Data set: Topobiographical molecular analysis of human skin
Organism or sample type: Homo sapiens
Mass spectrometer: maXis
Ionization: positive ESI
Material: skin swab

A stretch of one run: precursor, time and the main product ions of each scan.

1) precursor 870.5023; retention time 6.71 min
870.5078 | 999 / 221.0844 | 230 / 239.0918 | 145 / 147.0457 | 116 / 673.3798 | 107 / 629.3431 | 74 / 323.1496 | 58 / 630.3383 | 51 / 145.0698 | 50 / 240.0903 | 48 / 103.0192 | 44 / 191.0718 | 43 / 235.0964 | 42 / 369.1941 | 42 / 706.0798 | 42 / 241.0963 | 40 / 674.3804 | 39 / 223.0840 | 37 / 279.1227 | 36 / 247.1489 | 33 / 742.3195 | 33 / 244.0467 | 32 / 809.3881 | 32 / 523.3634 | 31 / 533.3026 | 31 / 571.7769 | 31 / 753.8438 | 31 / 117.0509 | 30

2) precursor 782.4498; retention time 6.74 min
782.4579 | 999 / 147.0468 | 196 / 585.3272 | 187 / 239.0931 | 135 / 541.3003 | 96 / 586.3357 | 96 / 221.0827 | 93 / 191.0741 | 83 / 235.0973 | 73 / 587.3329 | 71 / 222.0843 | 61 / 149.0438 | 51 / 765.4337 | 51 / 766.4347 | 51 / 559.3129 | 45 / 133.0832 | 40 / 223.0842 | 39 / 542.3035 | 39 / 748.4918 | 39 / 103.0195 | 38 / 233.0685 | 38 / 323.1499 | 38 / 765.5748 | 34 / 119.0166 | 33 / 193.1159 | 31 / 780.5492 | 31 / 151.0739 | 30 / 157.1226 | 30

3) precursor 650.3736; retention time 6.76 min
650.3789 | 999 / 453.2509 | 688 / 147.0470 | 300 / 454.2533 | 202 / 221.0837 | 111 / 103.0202 | 107 / 235.0980 | 105 / 191.0726 | 100 / 239.0944 | 90 / 411.2044 | 68 / 615.3425 | 59 / 455.2515 | 59 / 279.1256 | 50 / 145.0676 | 38 / 189.0935 | 33 / 337.1029 | 31 / 323.1515 | 31 / 367.1755 | 30 / 412.2061 | 28 / 633.3513 | 27 / 222.0849 | 27 / 616.3403 | 25 / 149.0438 | 25 / 240.0957 | 22

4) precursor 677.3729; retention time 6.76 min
497.2755 | 999 / 147.0468 | 877 / 191.0728 | 633 / 235.0980 | 459 / 498.2813 | 250 / 365.1356 | 227 / 323.1518 | 183 / 103.0208 | 153 / 279.1236 | 144 / 455.2282 | 135 / 117.0697 | 133 / 236.1028 | 120 / 145.0671 | 118 / 337.1028 | 118 / 309.1366 | 114 / 161.0977 | 106 / 277.1467 | 104 / 205.1279 | 99 / 367.1767 | 95 / 192.0735 | 92 / 239.0920 | 91 / 278.1476 | 89 / 221.0834 | 88 / 499.2753 | 78 / 148.0508 | 77 / 280.1278 | 70 / 365.1984 | 70 / 149.0457 | 67

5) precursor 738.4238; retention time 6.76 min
738.4297 | 999 / 541.2982 | 445 / 147.0475 | 177 / 542.2954 | 157 / 240.0961 | 111 / 497.2786 | 107 / 499.2655 | 102 / 221.0765 | 94 / 721.4066 | 92 / 323.1486 | 89 / 165.0579 | 81 / 735.4212 | 81 / 235.0986 | 79 / 103.0204 | 72 / 704.3994 | 72 / 652.4004 | 65 / 95.0800 | 63 / 239.0939 | 63 / 330.8167 | 63 / 403.2089 | 63 / 425.2638 | 63 / 453.2571 | 63 / 121.1035 | 61 / 365.1289 | 61 / 171.0785 | 59 / 176.1499 | 57 / 279.1302 | 57 / 735.4714 | 57

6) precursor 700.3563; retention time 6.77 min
700.3605 | 999 / 685.5061 | 277 / 697.4067 | 124 / 499.2767 | 79 / 355.2799 | 79 / 503.3015 | 58 / 686.5182 | 53 / 177.1085 | 52 / 696.4035 | 52 / 698.4077 | 42 / 133.0850 | 41 / 497.2782 | 40 / 687.5062 | 39 / 641.4828 | 38 / 498.2800 | 36 / 356.2866 | 35 / 147.0474 | 35 / 241.0948 | 32 / 265.1593 | 32 / 309.1896 | 30 / 504.3048 | 29 / 500.2798 | 27 / 431.2151 | 25 / 315.2914 | 24 / 271.2612 | 22 / 363.1986 | 22 / 199.0904 | 21 / 243.2339 | 21

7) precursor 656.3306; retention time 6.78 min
656.3351 | 999 / 641.4807 | 209 / 653.3744 | 198 / 147.0460 | 114 / 642.4876 | 111 / 652.3795 | 83 / 459.2811 | 69 / 454.2527 | 61 / 456.2545 | 56 / 455.2500 | 49 / 654.3788 | 49 / 597.4576 | 47 / 353.2131 | 42 / 133.0857 | 41 / 149.0443 | 40 / 265.1635 | 35 / 315.2902 | 28 / 235.0990 | 28 / 412.1960 | 28 / 457.2559 | 28 / 469.3262 | 26 / 643.4894 | 24 / 193.0698 | 24 / 191.0758 | 23 / 413.2141 | 22 / 177.1128 | 22 / 183.2123 | 22 / 225.0781 | 22

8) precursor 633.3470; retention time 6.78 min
147.0467 | 999 / 453.2491 | 611 / 191.0739 | 599 / 235.0997 | 240 / 454.2533 | 180 / 279.1241 | 170 / 161.0967 | 164 / 103.0204 | 142 / 236.0986 | 142 / 145.0676 | 133 / 148.0478 | 110 / 149.0442 | 108 / 117.0722 | 106 / 233.1219 | 96 / 205.1250 | 87 / 411.2010 | 86 / 189.0921 | 81 / 133.0846 | 79 / 455.2552 | 70 / 239.0936 | 69 / 192.0751 | 67 / 101.0058 | 61 / 309.1353 | 60 / 631.2788 | 56 / 263.1088 | 54 / 630.2678 | 54 / 336.1526 | 53 / 367.1749 | 52

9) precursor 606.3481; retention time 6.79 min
409.2249 | 999 / 606.3510 | 535 / 147.0466 | 346 / 410.2279 | 185 / 191.0726 | 184 / 235.0997 | 83 / 367.1779 | 72 / 103.0207 | 68 / 279.1254 | 67 / 411.2255 | 57 / 221.0829 | 48 / 571.3142 | 46 / 145.0673 | 43 / 239.0939 | 38 / 189.0935 | 35

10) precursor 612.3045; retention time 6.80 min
612.3089 | 999 / 597.4562 | 871 / 415.2528 | 253 / 598.4604 | 169 / 133.0858 | 148 / 177.1096 | 88 / 416.2572 | 83 / 553.4383 | 77 / 265.1695 | 73 / 609.3522 | 66 / 183.2111 | 59 / 412.2258 | 59 / 147.0475 | 57 / 409.2224 | 57 / 410.2235 | 55 / 411.2250 | 55 / 599.4651 | 52 / 221.1357 | 45 / 403.3413 | 44 / 309.1941 | 42 / 315.2891 | 42 / 103.0227 | 41 / 163.0715 | 40 / 145.0645 | 39 / 610.3542 | 37 / 131.0692 | 36 / 359.3200 | 36 / 509.4002 | 36

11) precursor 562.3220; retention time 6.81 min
365.1991 | 999 / 147.0471 | 235 / 562.3244 | 176 / 366.2017 | 149 / 235.0997 | 121 / 191.0735 | 69 / 189.0937 | 59 / 145.0676 | 52 / 103.0205 | 47 / 527.2860 | 42 / 233.1197 | 39 / 277.1460 | 36 / 367.2007 | 35 / 323.1516 | 35 / 265.1089 | 31

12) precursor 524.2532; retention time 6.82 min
524.2568 | 999 / 509.4026 | 431 / 327.2007 | 275 / 510.4075 | 103 / 133.0859 | 64 / 177.1124 | 46 / 328.2041 | 35 / 183.2112 | 34 / 221.1369 | 34 / 283.1755 | 26 / 323.1702 | 25 / 239.1467 | 24 / 315.2900 | 23 / 265.1647 | 18

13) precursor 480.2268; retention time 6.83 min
480.2292 | 999 / 465.3779 | 697 / 283.1750 | 517 / 466.3799 | 129 / 133.0857 | 107 / 177.1117 | 79 / 284.1779 | 64 / 221.1380 | 61 / 271.2612 | 43 / 315.2878 | 32 / 239.1469 | 30 / 183.2113 | 26 / 279.1431 | 26 / 278.1492 | 25 / 277.1442 | 21

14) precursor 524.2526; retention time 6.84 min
509.4035 | 999 / 327.2004 | 929 / 524.2570 | 470 / 510.4059 | 309 / 133.0858 | 191 / 177.1119 | 156 / 328.2046 | 106 / 183.2100 | 99 / 283.1733 | 73 / 221.1392 | 72 / 315.2891 | 72 / 265.1627 | 56 / 465.3794 | 47 / 309.1923 | 40 / 105.0699 | 37 / 271.2636 | 30

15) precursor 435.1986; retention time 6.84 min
435.2021 | 999 / 239.1482 | 390 / 421.3518 | 387 / 133.0850 | 73 / 233.1195 | 46 / 177.1108 | 39 / 271.2617 | 36 / 183.2115 | 26 / 195.1224 | 26 / 235.1186 | 25 / 234.1221 | 20 / 315.2927 | 19 / 377.3249 | 19 / 191.0778 | 17 / 221.1422 | 16 / 422.3558 | 16 / 151.0958 | 15 / 230.1531 | 15 / 148.0468 | 14 / 147.0446 | 13 / 414.3754 | 12

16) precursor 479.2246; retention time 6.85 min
479.2286 | 999 / 283.1750 | 640 / 465.3781 | 613 / 177.1131 | 135 / 133.0860 | 124 / 279.1463 | 47 / 277.1459 | 41 / 278.1485 | 36 / 239.1472 | 34 / 466.3789 | 33 / 183.2119 | 30 / 189.0912 | 28 / 221.1367 | 28 / 399.3028 | 25 / 195.1228 | 24 / 265.1632 | 24 / 315.2854 | 22 / 284.1775 | 21

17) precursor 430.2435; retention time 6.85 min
233.1203 | 999 / 234.1208 | 213 / 413.3760 | 118 / 323.1684 | 94 / 191.0746 | 86 / 395.3656 | 80 / 414.3820 | 59 / 145.0677 | 57 / 324.1679 | 55 / 147.0497 | 48 / 103.0202 | 47 / 235.1202 | 39 / 210.1148 | 36 / 232.1239 | 34

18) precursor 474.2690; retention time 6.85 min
277.1466 | 999 / 189.0932 | 341 / 278.1451 | 133 / 147.0481 | 84 / 235.0983 | 74 / 190.0953 | 70 / 103.0197 | 67 / 145.0661 | 67 / 279.1420 | 56 / 367.1834 | 50 / 239.0957 | 49 / 233.1230 | 47 / 414.3867 | 41 / 431.3873 | 38 / 191.0729 | 32 / 191.0973 | 31 / 370.3031 | 31

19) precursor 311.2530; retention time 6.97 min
311.2548 | 999 / 293.2472 | 219 / 275.2070 | 95 / 135.1142 | 88 / 151.1447 | 81 / 229.2190 | 77 / 103.0772 | 72 / 139.1112 | 72 / 275.2701 | 70 / 303.1833 | 68 / 281.1541 | 65 / 173.1075 | 61 / 118.0986 | 59 / 141.1289 | 56 / 170.9718 | 54 / 269.2420 | 54 / 149.0597 | 52 / 162.0804 | 52 / 309.2485 | 52 / 204.1831 | 50 / 211.9747 | 50 / 297.1637 | 50 / 309.2051 | 50 / 123.1136 | 47 / 163.1501 | 47 / 177.1645 | 47 / 199.1492 | 47 / 200.1099 | 47

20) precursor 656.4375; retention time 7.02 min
653.4604 | 999 / 656.4413 | 743 / 653.9658 | 580 / 365.1353 | 395 / 654.4620 | 310 / 645.4641 | 177 / 177.1109 | 156 / 366.1393 | 152 / 377.2122 | 139 / 133.0852 | 122 / 623.4288 | 109 / 227.1406 | 96 / 367.1321 | 90 / 435.3232 | 81 / 338.1090 | 79 / 644.9512 | 79 / 653.3903 | 77 / 327.2512 | 75 / 285.2803 | 70 / 639.4498 | 70 / 333.1855 | 68 / 368.1902 | 66 / 637.3897 | 66 / 308.8570 | 62 / 384.1999 | 60 / 575.3909 | 60 / 221.1403 | 58 / 268.1568 | 58

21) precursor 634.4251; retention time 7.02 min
631.4480 | 999 / 634.4292 | 715 / 631.9527 | 657 / 632.4482 | 482 / 631.2399 | 292 / 133.0849 | 229 / 632.2435 | 170 / 337.1014 | 162 / 623.4365 | 158 / 622.9395 | 135 / 625.4145 | 101 / 333.1867 | 88 / 221.1352 | 71 / 630.2388 | 68 / 616.3904 | 64 / 177.1114 | 63 / 309.1925 | 60 / 266.1616 | 58 / 325.1942 | 55 / 625.9161 | 55 / 623.9457 | 54 / 121.1078 | 52 / 262.1194 | 52 / 365.1375 | 52 / 339.1083 | 51 / 410.1315 | 49 / 102.0684 | 48 / 409.1288 | 48

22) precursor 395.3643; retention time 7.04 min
395.3665 | 999 / 377.3245 | 235 / 195.1224 | 229 / 145.1009 | 126 / 133.0993 | 92 / 159.1164 | 90 / 255.2099 | 77 / 378.3282 | 68 / 173.1314 | 51 / 105.0683 | 46 / 147.1177 | 44 / 177.1115 | 44 / 275.2737 | 42 / 119.0854 | 41 / 227.1798 | 40 / 131.0855 | 38 / 241.1947 | 35 / 196.1252 | 34 / 117.0698 | 30 / 289.2874 | 27 / 201.1630 | 27 / 107.0835 | 26 / 271.2589 | 24 / 199.1467 | 24 / 247.2436 | 24 / 97.1009 | 22 / 139.1468 | 22 / 297.2571 | 21

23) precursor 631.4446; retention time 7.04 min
629.2358 | 999 / 261.1082 | 226 / 631.4484 | 223 / 409.1231 | 171 / 507.1988 | 124 / 410.1269 | 83 / 508.2020 | 35 / 600.9210 | 35 / 262.1129 | 34 / 337.1031 | 34 / 287.0851 | 32

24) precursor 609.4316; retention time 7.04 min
609.4349 | 999 / 395.3656 | 375 / 163.0749 | 341 / 600.9211 | 170 / 601.4222 | 123 / 221.1188 | 115 / 531.3829 | 114 / 105.0339 | 101 / 164.0770 | 99 / 396.3675 | 98 / 133.0851 | 83 / 601.9261 | 76 / 369.1276 | 63 / 289.1618 | 59 / 397.3671 | 55 / 106.0411 | 47 / 427.1690 | 45 / 102.0693 | 43 / 285.2791 | 42 / 447.3821 | 42 / 603.3997 | 42 / 141.1619 | 40 / 222.1217 | 40 / 175.0998 | 38 / 591.4503 | 36 / 385.2567 | 32 / 146.0934 | 31 / 607.3890 | 31

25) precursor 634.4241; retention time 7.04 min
631.4474 | 999 / 631.9484 | 880 / 634.4266 | 778 / 631.2465 | 608 / 632.4465 | 451 / 177.1094 | 218 / 365.1365 | 211 / 632.2458 | 208 / 337.1041 | 195 / 133.0855 | 183 / 262.1090 | 154 / 622.9316 | 138 / 317.1732 | 131 / 601.4236 | 128 / 615.4335 | 128 / 600.9073 | 125 / 623.4461 | 122 / 134.0886 | 118 / 603.4006 | 118 / 153.1334 | 115 / 289.1595 | 112 / 338.1070 | 112 / 450.3887 | 93 / 509.1951 | 93 / 165.0961 | 90 / 362.2669 | 90 / 395.2415 | 90 / 199.1015 | 86

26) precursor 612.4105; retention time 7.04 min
612.4144 | 999 / 609.4356 | 957 / 609.9401 | 947 / 610.4421 | 461 / 395.3654 | 431 / 133.0855 | 230 / 600.9240 | 229 / 396.3694 | 212 / 603.4004 | 202 / 531.3845 | 115 / 601.4250 | 113 / 177.1126 | 82 / 365.1353 | 73 / 516.3227 | 68 / 532.3996 | 68 / 603.9061 | 68 / 199.1231 | 67 / 117.0897 | 60 / 155.0980 | 60 / 163.0741 | 60 / 604.4083 | 60 / 102.0684 | 56 / 221.1392 | 54 / 243.1512 | 52 / 443.3127 | 51 / 271.1734 | 50 / 333.1898 | 50 / 601.9185 | 48

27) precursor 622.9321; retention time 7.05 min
163.0754 | 999 / 105.0327 | 281 / 221.1160 | 246 / 607.2467 | 216 / 369.1326 | 206 / 164.0782 | 144 / 337.0999 | 137 / 620.4352 | 103 / 619.8979 | 98 / 620.8862 | 80 / 311.2574 | 70 / 437.3397 | 70 / 622.9321 | 67 / 370.1332 | 66 / 427.1739 | 65 / 165.0808 | 63 / 608.2576 | 63 / 365.1322 | 57 / 621.3730 | 57 / 338.1091 | 56 / 619.3408 | 48 / 609.2649 | 45 / 439.3159 | 42 / 620.4796 | 42 / 395.3687 | 38 / 619.4510 | 38 / 620.3690 | 38 / 207.0653 | 37

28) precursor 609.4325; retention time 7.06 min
609.4354 | 999 / 163.0751 | 378 / 395.3669 | 294 / 396.3699 | 213 / 429.3750 | 145 / 221.1155 | 134 / 133.0848 | 132 / 411.3621 | 125 / 600.9210 | 125 / 607.3601 | 101 / 123.1158 | 83 / 607.4207 | 80 / 369.1350 | 78 / 105.0315 | 74 / 579.4045 | 74 / 255.1335 | 63 / 606.4247 | 63 / 589.8398 | 61 / 177.1114 | 60 / 578.9094 | 60 / 601.4312 | 60 / 227.1617 | 56 / 164.0748 | 54 / 174.1003 | 54 / 289.1632 | 54 / 209.1359 | 51 / 535.0120 | 51 / 589.3764 | 51

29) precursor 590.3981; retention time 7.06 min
587.9256 | 999 / 590.4033 | 900 / 587.4249 | 708 / 588.4261 | 477 / 578.9094 | 249 / 579.4117 | 196 / 581.3885 | 191 / 133.0839 | 130 / 579.9185 | 96 / 177.1099 | 86 / 580.4119 | 81 / 581.8841 | 80 / 337.1001 | 64 / 221.1418 | 63 / 377.2168 | 58 / 582.3895 | 49 / 582.8877 | 42 / 307.2637 | 41 / 89.0602 | 40 / 480.8037 | 39 / 102.0687 | 37 / 285.2827 | 37 / 411.3593 | 37 / 161.1124 | 34 / 419.2372 | 34 / 261.1366 | 32 / 588.3571 | 31

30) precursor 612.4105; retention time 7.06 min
609.4355 | 999 / 612.4120 | 931 / 395.3647 | 814 / 609.9402 | 640 / 396.3707 | 318 / 610.4417 | 258 / 145.1021 | 242 / 603.4064 | 242 / 579.4211 | 230 / 133.0853 | 210 / 600.9177 | 193 / 221.1369 | 177 / 393.3469 | 145 / 397.3754 | 137 / 411.3453 | 133 / 447.3795 | 133 / 110.9780 | 121 / 337.1032 | 121 / 574.4203 | 121 / 189.1660 | 117 / 365.1392 | 113 / 135.0803 | 109 / 347.1406 | 109 / 429.3761 | 109 / 454.7435 | 109 / 325.1951 | 105 / 337.1711 | 105 / 581.9055 | 105

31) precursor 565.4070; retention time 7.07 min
565.4116 | 999 / 556.8973 | 188 / 557.3980 | 145 / 557.9017 | 74 / 133.0851 | 47 / 559.3736 | 47 / 559.8784 | 42 / 177.1124 | 42 / 560.3758 | 25 / 365.1428 | 22 / 558.4086 | 17 / 102.0690 | 17 / 325.1947 | 16 / 563.3441 | 15 / 285.2762 | 14 / 124.0794 | 13 / 419.2287 | 13 / 459.2961 | 13 / 334.1939 | 13 / 463.2449 | 12 / 225.1048 | 12 / 398.2417 | 12 / 309.1925 | 11 / 523.3408 | 11 / 377.2216 | 10

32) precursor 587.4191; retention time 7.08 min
587.4215 | 999 / 578.9125 | 280 / 133.0885 | 131 / 579.4107 | 121 / 579.9139 | 116 / 177.1110 | 92 / 556.8897 | 68 / 124.0850 | 61 / 535.3974 | 57 / 553.4044 | 55 / 409.2230 | 51 / 327.7558 | 49 / 585.3779 | 46 / 249.1086 | 43 / 155.1079 | 42 / 317.7848 | 42 / 480.3451 | 42 / 453.3201 | 40 / 127.1454 | 39 / 151.0762 | 39 / 277.1812 | 39 / 548.7943 | 39 / 580.4079 | 39 / 581.8865 | 39 / 121.0640 | 37 / 227.1287 | 37 / 147.0470 | 36 / 168.1010 | 36

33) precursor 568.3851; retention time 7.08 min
568.3888 | 999 / 565.9126 | 934 / 565.4086 | 739 / 566.4120 | 400 / 556.8962 | 307 / 559.3748 | 209 / 557.3964 | 200 / 133.0856 | 161 / 557.9015 | 110 / 559.8763 | 105 / 560.3828 | 83 / 177.1116 | 68 / 333.1894 | 68 / 285.2825 | 52 / 377.2160 | 48 / 472.2887 | 47 / 558.4025 | 43 / 102.0676 | 39 / 124.0787 | 39 / 458.7928 | 39 / 549.3818 | 37 / 287.1731 | 36 / 558.9019 | 35 / 329.3064 | 34 / 557.4874 | 34 / 221.1376 | 32 / 225.1078 | 32 / 459.2895 | 32

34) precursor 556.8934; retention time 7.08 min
556.8972 | 999 / 133.0840 | 347 / 548.3832 | 181 / 450.2758 | 150 / 554.4240 | 131 / 285.2816 | 124 / 210.1117 | 116 / 548.8862 | 113 / 178.1157 | 103 / 554.3524 | 97 / 554.8663 | 97 / 537.3921 | 92 / 329.2986 | 89 / 307.2658 | 84 / 350.2739 | 79 / 537.8715 | 79 / 252.1635 | 76 / 295.6897 | 76 / 446.2660 | 76 / 539.3695 | 76 / 188.1011 | 71 / 231.1101 | 71 / 254.1453 | 71 / 300.2802 | 71 / 328.2611 | 71 / 554.4599 | 71 / 555.3101 | 71 / 263.0665 | 68

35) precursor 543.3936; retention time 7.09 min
543.3968 | 999 / 534.8830 | 274 / 535.3858 | 197 / 537.3607 | 125 / 535.8895 | 83 / 133.0854 | 55 / 537.8613 | 48 / 177.1120 | 32 / 124.0787 | 30 / 333.1896 | 30 / 536.3849 | 28 / 512.8675 | 20 / 471.3256 | 19 / 243.1552 | 17 / 437.2778 | 17 / 540.4435 | 17 / 285.2766 | 16 / 436.7754 | 15 / 526.3699 | 15 / 377.2103 | 15 / 308.2288 | 14 / 276.1548 | 13 / 349.7772 | 13 / 523.3453 | 13 / 102.0689 | 13 / 541.3405 | 13 / 327.7613 | 12 / 538.3647 | 12

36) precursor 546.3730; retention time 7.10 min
546.3758 | 999 / 543.9002 | 918 / 543.3972 | 683 / 544.3990 | 574 / 534.8843 | 371 / 535.3857 | 355 / 537.3618 | 270 / 535.8880 | 201 / 133.0844 | 198 / 177.1103 | 150 / 537.8643 | 143 / 538.3628 | 123 / 102.0678 | 88 / 117.0915 | 69 / 333.1907 | 68 / 221.1369 | 61 / 375.1928 | 58 / 144.0799 | 55 / 307.2576 | 55 / 337.1081 | 50 / 134.0874 | 49 / 436.7686 | 47 / 309.1893 | 43 / 341.2538 | 42 / 339.7094 | 39 / 349.7692 | 38

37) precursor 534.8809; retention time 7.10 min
534.8839 | 999 / 221.1373 | 175 / 532.3635 | 167 / 533.3320 | 153 / 531.8457 | 138 / 428.2626 | 130 / 329.3063 | 126 / 436.7752 | 118 / 526.3712 | 112 / 177.1098 | 104 / 526.8754 | 98 / 531.3596 | 94 / 270.2510 | 92 / 333.1894 | 92 / 133.0851 | 85 / 532.3076 | 85 / 134.0909 | 81 / 285.2784 | 79 / 523.3375 | 75 / 235.1260 | 73 / 496.7886 | 71 / 481.2824 | 67 / 524.3295 | 65 / 161.1149 | 61 / 89.0602 | 55 / 117.0897 | 55 / 175.0933 | 55 / 195.1059 | 55

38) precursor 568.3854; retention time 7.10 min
565.9130 | 999 / 568.3862 | 517 / 566.4107 | 391 / 565.4102 | 297 / 565.3699 | 255 / 557.9019 | 147 / 559.3834 | 136 / 415.2618 | 133 / 537.3666 | 129 / 253.1337 | 119 / 556.8945 | 119 / 549.3315 | 115 / 553.4127 | 112 / 500.4378 | 108 / 291.2031 | 105 / 365.1350 | 101 / 267.1550 | 98 / 111.0723 | 91 / 229.1587 | 91 / 239.1260 | 91 / 520.3161 | 91 / 535.3110 | 91 / 285.2841 | 87 / 333.1939 | 87 / 442.2516 | 87 / 245.2284 | 84 / 377.2174 | 84 / 455.3542 | 84

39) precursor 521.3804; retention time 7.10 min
521.3842 | 999 / 512.8705 | 426 / 513.3711 | 306 / 515.3464 | 180 / 513.8764 | 137 / 133.0859 | 133 / 515.8470 | 99 / 414.7624 | 68 / 516.3550 | 53 / 514.3685 | 46 / 102.0657 | 42 / 177.1118 | 38 / 519.3250 | 37 / 421.2448 | 32 / 265.1615 | 28 / 134.0892 | 28 / 417.2466 | 27 / 243.1469 | 24 / 415.2611 | 23 / 221.1382 | 23 / 415.7684 | 23 / 514.8654 | 23 / 377.2098 | 22 / 417.7365 | 22 / 199.1270 | 20 / 241.2503 | 20 / 505.3628 | 20 / 232.1279 | 19

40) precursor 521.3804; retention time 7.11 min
521.3845 | 999 / 512.8686 | 524 / 513.3708 | 331 / 515.3461 | 180 / 515.8483 | 115 / 513.8703 | 112 / 133.0856 | 89 / 285.2765 | 56 / 414.7602 | 55 / 516.3529 | 36 / 327.7571 | 32 / 177.1106 | 31 / 333.1879 | 31 / 295.6872 | 30 / 377.2111 | 30 / 514.3736 | 29 / 329.3017 | 28 / 417.2419 | 27 / 221.1362 | 24 / 406.2459 | 24 / 371.7888 | 22 / 417.7384 | 21 / 504.8610 | 19 / 504.3606 | 19 / 490.8665 | 18

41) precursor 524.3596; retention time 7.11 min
524.3623 | 999 / 521.3842 | 777 / 521.8848 | 716 / 512.8704 | 608 / 513.3709 | 464 / 515.3487 | 458 / 522.3865 | 329 / 513.8732 | 216 / 133.0852 | 193 / 515.8480 | 162 / 516.3512 | 102 / 285.2796 | 73 / 177.1125 | 72 / 514.3728 | 72 / 377.2145 | 67 / 333.1879 | 64 / 415.2640 | 60 / 329.3010 | 52 / 417.2403 | 52 / 155.0980 | 49 / 406.2467 | 48 / 414.7565 | 48 / 221.1388 | 45 / 327.7570 | 43 / 102.0661 | 42 / 199.1230 | 38 / 481.2672 | 36

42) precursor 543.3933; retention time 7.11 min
543.3946 | 999 / 534.8832 | 354 / 535.3866 | 161 / 133.0855 | 122 / 512.8691 | 102 / 227.1263 | 90 / 102.0698 | 74 / 540.4415 | 71 / 537.3644 | 69 / 144.0751 | 65 / 209.1143 | 56 / 535.8806 | 56 / 526.3771 | 54 / 541.3201 | 54 / 507.3654 | 52 / 229.1407 | 48 / 223.0217 | 47 / 515.3464 | 47 / 501.3394 | 46 / 333.1818 | 43 / 337.1057 | 42 / 125.0970 | 41 / 327.7643 | 41 / 510.9936 | 38 / 515.8640 | 38 / 221.1463 | 37 / 177.1063 | 36 / 247.2094 | 34

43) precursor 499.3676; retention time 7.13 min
499.3709 | 999 / 490.8588 | 739 / 491.3579 | 449 / 493.3356 | 253 / 493.8371 | 139 / 491.8611 | 111 / 133.0864 | 84 / 177.1126 | 68 / 395.2256 | 56 / 384.2326 | 54 / 221.1397 | 48 / 392.7459 | 48 / 285.2782 | 38 / 232.1283 | 32 / 317.7048 | 28 / 494.3414 | 28 / 393.2500 | 25 / 295.6936 | 23 / 482.8382 | 23 / 482.3449 | 23

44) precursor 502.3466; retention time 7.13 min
502.3498 | 999 / 499.3702 | 937 / 491.3585 | 824 / 499.8723 | 785 / 490.8571 | 782 / 493.3347 | 684 / 493.8374 | 351 / 491.8600 | 258 / 500.3750 | 214 / 133.0853 | 152 / 492.3618 | 127 / 395.2246 | 123 / 392.7447 | 121 / 494.3390 | 94 / 384.2308 | 90 / 221.1383 | 80 / 177.1114 | 73 / 285.2816 | 64 / 265.1640 | 58 / 243.1519 | 57 / 199.1227 | 55 / 329.3068 | 53 / 384.7378 | 52 / 232.1238 | 50 / 446.8334 | 48 / 449.3149 | 48 / 276.1571 | 45 / 481.2600 | 45

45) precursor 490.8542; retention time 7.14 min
490.8589 | 999 / 384.2349 | 261 / 482.3383 | 233 / 254.1406 | 227 / 133.0844 | 207 / 395.2266 | 199 / 285.2752 | 194 / 177.1134 | 192 / 392.7512 | 176 / 384.7329 | 169 / 117.0931 | 143 / 473.3551 | 138 / 482.8464 | 135 / 243.1512 | 120 / 393.2487 | 120 / 199.1231 | 102 / 265.1625 | 100 / 488.3100 | 100 / 393.7989 | 97 / 327.7630 | 89 / 330.3060 | 89 / 487.8147 | 89 / 349.7700 | 79 / 461.0870 | 79 / 95.0869 | 77 / 329.3046 | 77 / 479.3192 | 77 / 396.7397 | 74

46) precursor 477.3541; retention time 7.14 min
468.8445 | 999 / 477.3588 | 619 / 469.3455 | 511 / 471.3214 | 305 / 471.8250 | 126 / 469.8465 | 119 / 133.0853 | 76 / 460.3305 | 60 / 177.1102 | 58 / 370.7343 | 49 / 373.2120 | 39 / 371.2371 | 38 / 362.2188 | 37 / 124.0801 | 36 / 295.6891 | 34 / 475.3380 | 32 / 265.1621 | 31

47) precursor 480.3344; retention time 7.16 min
468.8427 | 999 / 471.3242 | 865 / 480.3365 | 798 / 469.3465 | 785 / 477.3566 | 598 / 477.8587 | 568 / 471.8247 | 391 / 469.8477 | 388 / 472.3223 | 262 / 133.0851 | 201 / 373.2104 | 159 / 177.1099 | 158 / 478.3584 | 151 / 285.2789 | 130 / 362.2222 | 117 / 333.1849 | 104 / 470.3484 | 97 / 188.0986 | 87 / 370.7360 | 86 / 377.2137 | 79 / 124.0817 | 74 / 232.1306 | 71 / 254.1395 | 71 / 327.7589 | 71 / 221.1395 | 69 / 328.2686 | 68 / 463.2498 | 65 / 460.3333 | 63

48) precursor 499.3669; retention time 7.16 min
499.3728 | 999 / 490.8564 | 292 / 491.3610 | 276 / 496.4210 | 235 / 493.3349 | 218 / 480.3918 | 128 / 451.3458 | 126 / 479.3822 | 112 / 97.1010 | 106 / 468.8477 | 106 / 496.3876 | 101 / 221.1405 | 96 / 474.8493 | 96 / 483.3925 | 96 / 245.1383 | 93 / 496.3511 | 90 / 285.2743 | 87 / 482.3776 | 79 / 295.6886 | 76 / 327.2536 | 76 / 355.2517 | 76 / 459.3214 | 76 / 109.0679 | 74 / 124.0751 | 74 / 491.8673 | 74 / 129.0559 | 71 / 131.0693 | 71 / 327.7573 | 68

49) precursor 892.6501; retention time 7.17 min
892.6559 | 999 / 875.6317 | 57 / 133.0849 | 36 / 876.6281 | 25 / 285.2795 | 12 / 117.0897 | 10 / 105.0689 | 8 / 177.1115 | 8 / 221.1400 | 8 / 877.6331 | 8 / 831.6194 | 7 / 329.2998 | 7 / 435.3611 | 7 / 283.1746 | 7 / 353.2143 | 6 / 529.3128 | 6 / 548.3195 | 6 / 890.5140 | 5

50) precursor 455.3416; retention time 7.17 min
446.8314 | 999 / 449.3089 | 524 / 455.3442 | 371 / 447.3318 | 363 / 449.8091 | 218 / 133.0850 | 121 / 351.1987 | 115 / 340.2081 | 97 / 447.8338 | 87 / 438.3164 | 65 / 340.7152 | 58 / 177.1106 | 54 / 450.3106 | 48 / 325.2886 | 47 / 144.0761 | 44 / 351.6975 | 44 / 276.1550 | 42 / 348.7221 | 41 / 254.1418 | 39 / 439.3556 | 34

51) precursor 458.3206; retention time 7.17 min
449.3094 | 999 / 449.8109 | 717 / 458.3247 | 554 / 447.3317 | 420 / 446.8294 | 289 / 455.3446 | 240 / 351.1992 | 235 / 177.1130 | 191 / 450.3144 | 178 / 447.8305 | 158 / 455.8459 | 130 / 133.0853 | 121 / 351.7005 | 115 / 254.1373 | 88 / 340.2083 | 80 / 456.3479 | 72 / 285.2778 | 70 / 448.3328 | 67 / 210.1161 | 66 / 421.2371 | 62 / 352.2018 | 57 / 221.1383 | 56 / 265.1649 | 56 / 421.3394 | 56 / 144.0766 | 52 / 439.3573 | 51 / 448.8360 | 51 / 348.7256 | 50
